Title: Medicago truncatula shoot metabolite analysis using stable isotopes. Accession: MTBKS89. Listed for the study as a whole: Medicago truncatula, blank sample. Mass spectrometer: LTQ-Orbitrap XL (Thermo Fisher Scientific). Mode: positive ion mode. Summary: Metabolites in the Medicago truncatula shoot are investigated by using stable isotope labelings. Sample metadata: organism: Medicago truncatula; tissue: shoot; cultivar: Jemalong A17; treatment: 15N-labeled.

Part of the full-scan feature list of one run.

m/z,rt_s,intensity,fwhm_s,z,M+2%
850.627,332,1.7e5,10,-,-
839.643,332,1.6e5,7,1,-
796.663,332,1.6e5,10,-,-
797.662,332,1.5e5,9,1,-
881.624,332,1.3e5,7,-,-
974.572,332,1.3e5,9,-,-
973.573,332,1.2e5,7,-,-
687.694,332,1.2e5,7,-,-
754.682,332,1.2e5,7,-,-
1007.567,332,1.2e5,7,1,-
846.631,334,8.5e5,10,1,66
862.605,334,7.7e5,9,1,75
930.593,334,5.8e5,10,1,80
1014.555,334,4.0e5,9,1,84
1030.528,334,2.7e5,9,-,-
429.241,334,2.7e5,26,1,-
813.637,334,2.7e5,7,-,-
1032.527,334,2.7e5,10,-,-
530.755,334,2.4e5,12,-,-
1098.516,334,2.1e5,9,1,97
771.656,334,2.0e5,9,1,-
805.649,334,2.0e5,7,1,-
614.716,334,1.9e5,10,-,-
854.618,334,1.8e5,7,-,-
770.657,334,1.7e5,9,-,-
855.617,334,1.7e5,7,-,-
812.638,334,1.7e5,9,-,-
821.624,334,1.7e5,7,-,-
897.598,334,1.6e5,7,-,-
822.623,334,1.6e5,6,-,-
729.675,334,1.6e5,7,1,-
856.616,334,1.6e5,7,-,-
866.601,334,1.5e5,9,-,-
889.611,334,1.4e5,9,1,-
934.588,334,1.3e5,12,-,-
736.663,334,1.3e5,7,-,-
766.665,334,1.3e5,10,-,-
950.563,334,1.3e5,9,-,-
438.938,334,1.2e5,12,-,-
820.625,334,1.2e5,7,-,-
710.656,335,6.3e5,10,-,-
946.567,335,5.0e5,9,1,70
712.654,335,4.0e5,7,-,-
794.617,335,4.0e5,7,-,-
796.615,335,3.1e5,10,-,-
878.579,335,2.8e5,7,-,-
546.729,335,2.7e5,10,-,-
880.577,335,2.2e5,7,-,-
286.989,335,2.0e5,10,-,-
962.541,335,1.9e5,7,-,-
462.768,335,1.7e5,12,-,-
698.678,335,1.6e5,10,-,-
782.639,335,1.6e5,9,-,-
446.793,335,1.5e5,13,-,-
370.951,335,1.5e5,10,-,-
964.539,335,1.5e5,7,-,-
630.690,335,1.4e5,10,-,-
1116.488,335,1.3e5,9,-,-
383.938,335,1.2e5,9,-,-
143.006,335,1.2e5,12,-,-
1114.490,335,1.2e5,7,-,-
164.074,337,7.7e5,17,-,-
140.011,337,4.8e5,10,-,-
202.030,337,4.5e5,10,-,-
294.844,337,3.6e5,12,-,-
168.930,337,2.0e5,12,-,-
378.806,337,1.4e5,9,-,-
210.883,337,1.4e5,13,-,-
216.015,337,1.3e5,12,-,-
551.861,337,1.3e5,9,-,-
214.850,338,6.2e5,6,-,-
315.951,338,4.8e5,6,-,-
234.980,338,4.6e5,4,-,-
195.030,338,4.3e5,8,-,-
318.942,338,3.2e5,6,-,-
399.912,338,3.0e5,6,-,-
800.583,338,2.6e5,6,-,-
316.948,338,2.1e5,4,-,-
233.983,338,2.0e5,4,-,-
651.797,338,1.8e5,7,-,-
483.874,338,1.7e5,7,-,-
402.903,338,1.5e5,6,-,-
567.835,338,1.5e5,6,-,-
317.946,338,1.4e5,6,-,-
197.024,340,6.5e5,7,-,-
337.984,340,6.0e5,4,-,-
196.027,340,2.6e5,6,-,-
301.025,341,8.4e5,5,-,-
219.061,341,7.5e5,5,-,-
251.031,341,7.4e5,5,-,-
190.157,341,7.3e5,5,-,-
352.996,341,6.7e5,5,-,-
253.025,341,3.4e5,5,-,-
200.092,341,2.6e5,5,-,-
175.144,341,2.5e5,4,-,-
311.052,341,1.4e5,5,-,-
342.174,342,7.1e5,5,-,-
117.068,342,5.9e5,5,-,-
455.184,342,4.6e5,5,-,-
161.097,342,4.3e5,7,-,-
133.089,342,4.2e5,5,-,-
491.146,342,1.9e5,5,-,-
334.177,342,1.5e5,5,-,-
577.253,342,1.4e5,19,-,-
188.176,344,1.7e5,5,-,-
577.064,344,1.6e5,5,-,-
157.074,345,6.8e5,12,-,-
158.071,345,3.3e5,14,-,-
157.037,346,6.4e5,24,-,-
307.059,346,6.1e5,4,-,-
306.062,346,3.7e5,4,-,-
305.065,346,3.0e5,4,-,-
156.040,346,2.8e5,5,-,-
106.050,346,2.6e5,8,-,-
291.085,346,1.4e5,18,-,-
155.043,346,1.2e5,13,-,-
179.114,348,6.3e5,11,-,-
668.255,348,4.6e5,10,2,-
577.044,348,1.4e5,12,-,-
1070.401,349,7.4e5,6,1,28
802.304,349,7.1e5,8,3,-
400.159,349,5.7e5,10,-,-
846.986,349,5.5e5,7,3,-
935.355,349,5.5e5,7,2,-
936.685,349,5.3e5,7,3,-
936.851,349,5.0e5,7,1,25
869.328,349,4.6e5,6,2,-
735.778,349,3.9e5,6,2,-
891.337,349,3.7e5,6,3,-
802.803,349,3.6e5,7,-,-
601.231,349,3.5e5,10,-,-
1070.734,349,3.4e5,7,3,-
801.306,349,3.4e5,7,2,-
935.687,349,3.3e5,7,3,-
667.258,349,2.6e5,8,2,-
1002.379,349,2.4e5,7,-,-
757.954,349,2.3e5,7,3,-
533.210,349,2.2e5,7,-,-
735.280,349,2.2e5,7,-,-
1025.053,349,2.2e5,7,3,-
1070.900,349,2.1e5,6,-,-
804.798,349,2.1e5,7,2,-
868.332,349,2.1e5,6,2,-
1205.447,349,2.0e5,6,-,-
188.634,349,1.8e5,20,-,-
871.822,349,1.8e5,6,-,-
188.611,349,1.7e5,18,-,-
600.732,349,1.5e5,6,-,-
1059.375,349,1.5e5,7,-,-
188.607,349,1.4e5,19,-,-
1137.423,349,1.3e5,6,-,-
577.195,349,1.3e5,15,-,-
577.179,349,1.3e5,17,-,-
924.994,349,1.2e5,6,3,-
602.228,351,5.4e5,7,2,-
116.034,351,5.0e5,10,-,-
601.730,351,4.2e5,7,-,-
803.800,351,3.8e5,7,2,-
117.044,351,3.7e5,13,-,-
1069.403,351,3.6e5,6,2,-
1003.376,351,3.1e5,6,2,-
200.144,351,3.0e5,11,-,-
881.309,351,2.9e5,7,-,-
1024.720,351,2.6e5,6,-,-
970.008,351,2.5e5,7,-,-
846.322,351,2.4e5,7,-,-
133.057,351,2.3e5,10,-,-
980.370,351,2.3e5,7,3,-
188.623,351,2.2e5,18,-,-
188.626,351,2.1e5,18,-,-
1160.432,351,2.1e5,6,-,-
188.638,351,2.0e5,18,-,-
188.641,351,2.0e5,18,-,-
188.615,351,2.0e5,18,-,-
188.630,351,1.9e5,17,-,-
133.065,351,1.9e5,11,-,-
188.619,351,1.9e5,18,-,-
188.603,351,1.8e5,17,-,-
133.053,351,1.8e5,10,-,-
1114.419,351,1.8e5,6,3,-
399.162,351,1.8e5,8,-,-
577.242,351,1.7e5,17,-,-
188.645,351,1.7e5,18,-,-
133.068,351,1.7e5,8,-,-
835.629,351,1.5e5,6,3,-
188.649,351,1.4e5,18,-,-
473.115,351,1.3e5,20,-,-
919.315,351,1.3e5,8,2,-
188.653,351,1.2e5,18,-,-
577.207,351,1.2e5,19,-,-
135.041,352,5.0e5,10,1,-
135.040,352,3.4e5,10,-,-
134.053,352,2.4e5,10,-,-
879.978,352,2.2e5,6,3,-
405.127,352,2.1e5,6,-,-
650.719,352,1.7e5,8,-,-
969.342,352,1.6e5,8,1,-
785.266,352,1.6e5,10,2,-
852.289,352,1.5e5,7,-,-
281.117,352,1.5e5,6,-,-
917.818,352,1.4e5,7,-,-
985.340,352,1.4e5,7,-,-
577.325,352,1.4e5,6,-,-
403.133,352,1.3e5,7,-,-
134.045,353,4.8e5,9,-,-
584.193,353,4.1e5,6,2,-
767.229,353,3.0e5,6,1,-
165.089,353,2.6e5,6,-,-
651.217,353,2.3e5,10,2,-
717.743,353,1.7e5,10,2,-
583.196,353,1.6e5,11,2,-
634.178,355,3.5e5,9,-,-
633.181,355,3.4e5,9,-,-
500.131,355,3.3e5,6,-,-
501.128,355,3.1e5,10,-,-
635.175,355,2.5e5,10,-,-
499.134,355,2.3e5,9,-,-
367.080,355,2.0e5,10,-,-
200.145,355,2.0e5,11,-,-
632.184,355,1.8e5,11,-,-
599.104,355,1.4e5,7,-,-
701.204,355,1.3e5,4,-,-
366.083,355,1.3e5,8,-,-
766.232,355,1.2e5,6,-,-
281.124,356,4.2e5,7,-,-
312.158,356,1.5e5,11,-,-
441.098,356,1.3e5,18,-,-
598.108,356,1.3e5,6,-,-
282.121,358,7.0e5,8,-,-
381.106,358,4.0e5,13,1,-
297.134,358,2.1e5,7,-,-
296.137,358,1.5e5,5,-,-
405.151,358,1.4e5,11,-,-
187.027,359,3.6e5,8,-,-
186.030,359,1.3e5,8,-,-
251.079,359,1.3e5,13,-,-
222.030,361,3.1e5,7,-,-
318.121,361,2.8e5,8,-,-
122.071,361,2.3e5,5,-,-
223.027,361,1.9e5,7,-,-
319.118,361,1.8e5,8,-,-
297.108,361,1.4e5,8,-,-
285.014,361,1.3e5,10,-,-
120.066,362,6.5e5,10,1,22
188.067,362,1.3e5,8,-,-
102.055,363,4.7e5,41,-,-
295.119,363,2.6e5,5,-,-
291.130,363,1.5e5,5,-,-
351.115,363,1.4e5,8,-,-
294.122,363,1.3e5,5,-,-
195.088,365,5.6e5,11,-,-
144.048,365,5.1e5,7,-,-
190.132,365,3.9e5,6,-,-
133.561,365,3.4e5,7,-,-
249.037,365,2.8e5,6,-,-
163.133,365,2.2e5,76,-,-
299.118,365,2.2e5,6,-,-
266.160,365,2.1e5,7,-,-
427.165,365,2.0e5,6,-,-
177.087,365,1.3e5,7,-,-
148.061,366,8.1e5,4,-,-
253.105,366,2.0e5,7,-,-
113.000,366,2.0e5,6,-,-
210.967,366,2.0e5,6,-,-
194.993,366,1.2e5,6,-,-
117.044,367,4.7e5,40,-,-
283.105,367,1.6e5,9,-,-
116.047,367,1.5e5,38,-,-
134.081,369,3.8e5,7,-,-
105.068,369,1.9e5,6,-,-
272.197,370,2.8e5,6,-,-
258.110,370,2.6e5,9,1,-
271.200,370,1.2e5,6,-,-
264.098,372,2.9e5,6,-,-
273.194,372,1.8e5,6,-,-
178.097,373,6.0e5,6,-,-
167.050,373,5.7e5,7,1,5
161.071,373,3.0e5,4,-,-
109.029,373,2.4e5,10,1,-
166.053,373,1.6e5,9,1,17
146.113,373,1.6e5,6,-,-
177.100,373,1.6e5,7,-,-
135.065,373,1.5e5,9,1,-
289.103,373,1.5e5,6,-,-
217.050,373,1.4e5,6,-,-
291.097,373,1.3e5,6,-,-
177.076,373,1.3e5,9,-,-
119.024,375,4.0e5,4,-,-
117.031,375,1.7e5,25,-,-
153.076,376,1.9e5,14,-,-
135.065,376,1.3e5,12,1,20
137.047,378,8.5e5,5,-,-
136.050,378,3.6e5,5,-,-
118.027,378,3.6e5,12,-,-
137.034,378,3.2e5,9,-,-
149.071,378,2.2e5,27,-,-
136.037,378,1.2e5,9,-,-
147.078,379,2.1e5,8,-,-
309.147,381,4.5e5,8,1,-
177.102,381,3.3e5,8,-,-
308.150,381,2.5e5,8,-,-
134.056,382,7.7e5,8,1,-
717.191,382,3.4e5,8,-,-
535.154,382,2.0e5,8,-,-
354.114,382,1.9e5,9,-,-
1075.284,382,1.5e5,6,1,77
897.234,382,1.4e5,6,1,60
221.004,382,1.3e5,17,-,-
895.241,382,1.3e5,6,-,-
226.108,382,1.2e5,11,-,-
540.139,384,6.4e5,8,-,-
539.142,384,5.8e5,8,-,-
538.145,384,5.4e5,8,-,-
355.111,384,4.5e5,9,-,-
537.148,384,4.5e5,8,-,-
541.136,384,3.7e5,8,-,-
719.185,384,3.5e5,8,1,31
205.074,384,3.4e5,8,1,-
536.151,384,3.3e5,8,-,-
718.188,384,3.2e5,8,-,-
716.194,384,2.9e5,8,-,-
312.107,384,2.8e5,15,1,18
715.197,384,2.6e5,8,-,-
203.080,384,2.4e5,8,-,-
714.200,384,1.7e5,8,-,-
382.126,384,1.5e5,8,-,-
896.237,384,1.3e5,8,-,-
204.077,384,1.3e5,8,-,-
534.157,384,1.2e5,8,-,-
314.101,386,7.5e5,15,1,-
313.104,386,5.6e5,14,1,14
383.075,386,3.4e5,12,1,-
181.041,386,1.3e5,8,-,-
200.041,386,1.2e5,17,-,-
203.032,387,7.8e5,18,1,-
217.012,387,5.0e5,15,-,-
202.035,387,4.7e5,17,-,-
382.078,387,3.3e5,14,-,-
216.015,387,3.1e5,17,-,-
215.018,387,3.0e5,15,-,-
311.110,387,2.4e5,15,-,-
201.038,387,2.0e5,17,-,-
380.084,387,1.9e5,12,-,-
100.990,387,1.8e5,17,-,-
379.087,387,1.8e5,12,-,-
199.044,387,1.4e5,15,-,-
123.066,389,6.6e5,9,-,-
125.060,389,6.2e5,13,-,-
124.063,389,5.8e5,9,-,-
192.100,389,5.3e5,8,-,-
193.097,389,4.1e5,8,-,-
122.069,389,2.3e5,9,-,-
431.084,389,2.2e5,8,-,-
191.103,389,2.0e5,8,-,-
183.045,389,1.2e5,8,-,-
430.087,390,2.1e5,8,-,-
221.077,390,1.4e5,8,-,-
207.139,392,6.0e5,9,1,-
203.150,392,4.1e5,9,-,-
206.142,392,2.5e5,9,-,-
167.092,392,1.2e5,11,-,-
179.107,393,4.8e5,39,-,-
173.011,393,1.7e5,8,-,-
162.042,395,7.8e5,5,-,-
202.083,395,5.4e5,16,-,-
241.087,395,2.6e5,9,-,-
170.056,395,2.5e5,16,-,-
221.105,395,1.9e5,8,-,-
173.047,395,1.5e5,16,-,-
240.090,395,1.2e5,9,-,-
116.071,396,3.3e5,6,-,-
145.050,396,2.9e5,6,-,-
167.050,396,1.9e5,9,-,-
255.108,396,1.6e5,8,-,-
521.173,398,5.8e5,11,-,-
161.046,398,5.8e5,8,-,-
118.040,398,4.2e5,8,-,-
159.052,398,3.8e5,10,-,-
515.173,398,3.4e5,7,-,-
519.179,398,3.2e5,13,-,-
520.176,398,3.1e5,13,-,-
160.049,398,3.0e5,8,-,-
207.082,398,2.7e5,8,-,-
145.063,398,2.7e5,6,-,-
173.056,398,2.6e5,10,-,-
324.075,398,2.0e5,8,-,-
325.072,398,1.9e5,8,-,-
174.053,398,1.8e5,6,-,-
517.167,398,1.6e5,8,-,-
441.101,398,1.5e5,13,-,-
175.050,398,1.5e5,6,-,-
206.085,398,1.2e5,11,-,-
135.078,399,6.6e5,12,-,-
163.060,399,6.1e5,10,-,-
342.106,399,5.7e5,8,-,-
325.093,399,5.7e5,8,-,-
251.077,399,5.4e5,8,-,-
819.289,399,4.8e5,10,1,8
505.177,399,4.6e5,8,1,-
783.218,399,3.6e5,10,1,-
